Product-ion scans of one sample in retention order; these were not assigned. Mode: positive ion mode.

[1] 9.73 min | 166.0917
(124.086, 100.0), (125.109, 11.9), (126.075, 16.7), (148.091, 28.9), (148.164, 3.4), (150.062, 4.8), (151.012, 18.1)

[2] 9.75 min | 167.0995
(124.085, 75.8), (125.076, 100.0), (151.011, 26.6), (167.096, 64.7)

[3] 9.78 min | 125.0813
(84.079, 100.0)

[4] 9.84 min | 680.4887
(251.045, 20.0), (327.076, 17.2), (353.154, 9.8), (383.139, 17.5), (439.208, 40.6), (440.208, 20.4), (495.265, 88.9), (551.334, 48.2), (552.325, 9.1), (607.389, 23.8), (608.393, 21.5), (663.456, 100.0), (664.456, 41.5), (665.460, 13.7)

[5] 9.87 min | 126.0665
(125.018, 8.6), (125.085, 100.0), (126.029, 13.6), (126.065, 84.6), (126.093, 11.0)

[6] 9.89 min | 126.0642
(116.974, 20.4), (126.066, 100.0)

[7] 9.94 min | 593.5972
(168.077, 8.9), (272.141, 16.5), (283.275, 8.6), (309.333, 45.8), (310.314, 67.9), (311.324, 22.4), (327.332, 16.0), (339.123, 12.2), (423.200, 9.4), (448.125, 4.8), (468.995, 2.8), (523.187, 9.7), (591.476, 12.0), (593.604, 100.0)

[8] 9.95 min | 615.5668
(107.049, 100.0), (190.976, 98.1), (211.132, 84.0), (226.991, 96.0), (325.141, 22.0), (390.234, 90.1)

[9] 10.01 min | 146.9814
(104.044, 32.6), (105.952, 11.6), (122.970, 9.4), (123.965, 100.0), (133.962, 13.0), (146.980, 66.8)

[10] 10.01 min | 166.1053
(124.088, 100.0)

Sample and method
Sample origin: Homo sapiens
MS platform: maXis
Preparation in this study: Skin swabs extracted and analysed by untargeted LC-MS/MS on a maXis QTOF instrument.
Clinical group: psoriasis
Material: skin swab
Data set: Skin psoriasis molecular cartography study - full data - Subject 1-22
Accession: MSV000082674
